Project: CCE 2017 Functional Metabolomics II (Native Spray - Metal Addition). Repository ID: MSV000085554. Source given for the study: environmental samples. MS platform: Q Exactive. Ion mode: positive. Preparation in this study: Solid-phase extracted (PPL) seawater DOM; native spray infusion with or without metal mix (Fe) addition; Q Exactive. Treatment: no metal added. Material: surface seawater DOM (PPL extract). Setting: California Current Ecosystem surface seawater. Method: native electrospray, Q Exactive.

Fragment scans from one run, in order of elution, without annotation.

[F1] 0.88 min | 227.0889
strong (>30%): 90.977 144.032 227.089
medium (5-30%): 103.006 121.017 128.954 163.027 181.037
weak (<5%): 120.021 126.022 127.037 139.027 146.030 158.965 162.043 186.043 205.004 209.028

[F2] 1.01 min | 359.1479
strong (>30%): 359.146
medium (5-30%): 80.948 341.178
weak (<5%): 93.070 149.097 175.076 177.091 279.207 281.156 299.166 301.140 318.136 323.146 324.114 324.152 327.168 341.136 342.124

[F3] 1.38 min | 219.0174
strong (>30%): 98.976 116.986 159.050
medium (5-30%): 101.009 119.019 134.997 141.039 145.034 160.045 161.030 175.045 177.007 177.061 179.040 201.060 205.004 219.020
weak (<5%): 117.990

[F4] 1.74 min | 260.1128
strong (>30%): 260.111
medium (5-30%): 122.060 152.071 154.086 160.097 182.081 200.092 212.092 214.108 224.092
weak (<5%): 86.097 100.077 130.087 136.076 164.071 186.077 210.076 242.101

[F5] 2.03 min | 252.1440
strong (>30%): 104.107 252.143
medium (5-30%): 132.102
weak (<5%): 136.062 234.112

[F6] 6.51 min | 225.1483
strong (>30%): 85.029 99.045 123.117 165.091 167.107 207.138 225.147
medium (5-30%): 105.070 107.086 109.065 121.101 123.081 125.096 133.065 149.096 151.076 183.138 193.085

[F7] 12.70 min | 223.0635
strong (>30%): 101.060 119.071 120.074 125.097 134.997 149.023 163.112 223.064
medium (5-30%): 81.071 88.048 93.070 98.976 102.064 107.086 116.986 149.096 165.090 205.123

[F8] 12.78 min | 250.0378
strong (>30%): 227.022 229.001
medium (5-30%): 227.041 232.076 247.012
weak (<5%): 87.045 209.012 210.991 230.980 250.036

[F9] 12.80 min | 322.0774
strong (>30%): 299.062
medium (5-30%): 281.051 283.030
weak (<5%): 266.999

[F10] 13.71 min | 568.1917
strong (>30%): 91.058 237.079 285.009 299.062 355.070
medium (5-30%): 149.045 167.055 223.064 225.043 268.978 281.051 297.083 344.976 359.028 371.101 373.081 415.036
weak (<5%): 239.095

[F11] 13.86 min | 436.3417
strong (>30%): 149.023
medium (5-30%): 167.034 237.079 239.076 311.790
weak (<5%): 77.933 77.941 77.945 100.065 238.081 311.727 311.761 362.361 406.349

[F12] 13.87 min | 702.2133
strong (>30%): 91.058 223.064 285.010 299.061 355.070 359.029 371.101 429.089
medium (5-30%): 149.045 167.055 225.043 268.979 281.051 297.083 311.759 311.788 341.019 373.079

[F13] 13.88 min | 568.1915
strong (>30%): 91.058 237.079 285.009 299.062 355.070
medium (5-30%): 149.045 167.056 223.064 225.043 268.978 281.051 283.031 297.082 344.976 359.028 371.101 373.081 415.037

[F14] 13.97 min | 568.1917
strong (>30%): 91.058 237.079 285.010 299.062 355.070
medium (5-30%): 149.045 167.056 223.064 225.043 268.979 281.051 283.031 344.976 359.028 371.101 373.082 415.034
weak (<5%): 227.022

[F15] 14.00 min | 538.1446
strong (>30%): 223.064 225.043 299.062
medium (5-30%): 227.022 281.051 297.082
weak (<5%): 91.058 149.045 167.056 283.031 344.976 418.995 503.109

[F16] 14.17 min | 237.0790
strong (>30%): 237.079
medium (5-30%): 189.881 212.898 213.901 223.063
weak (<5%): 77.957 77.961 88.056 91.058 125.071 148.023 163.039 171.870 190.883 192.086 205.123 207.033 209.118

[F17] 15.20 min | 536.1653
strong (>30%): 299.062
medium (5-30%): 91.058 149.045 167.055 239.095 281.051 283.031 344.976 359.028 415.037 503.107
weak (<5%): 221.084 223.064 225.043

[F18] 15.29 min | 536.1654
strong (>30%): 299.062
medium (5-30%): 91.058 149.045 167.056 225.043 239.094 281.051 283.031 344.977 359.030 415.036
weak (<5%): 221.084 223.063 503.106 518.388
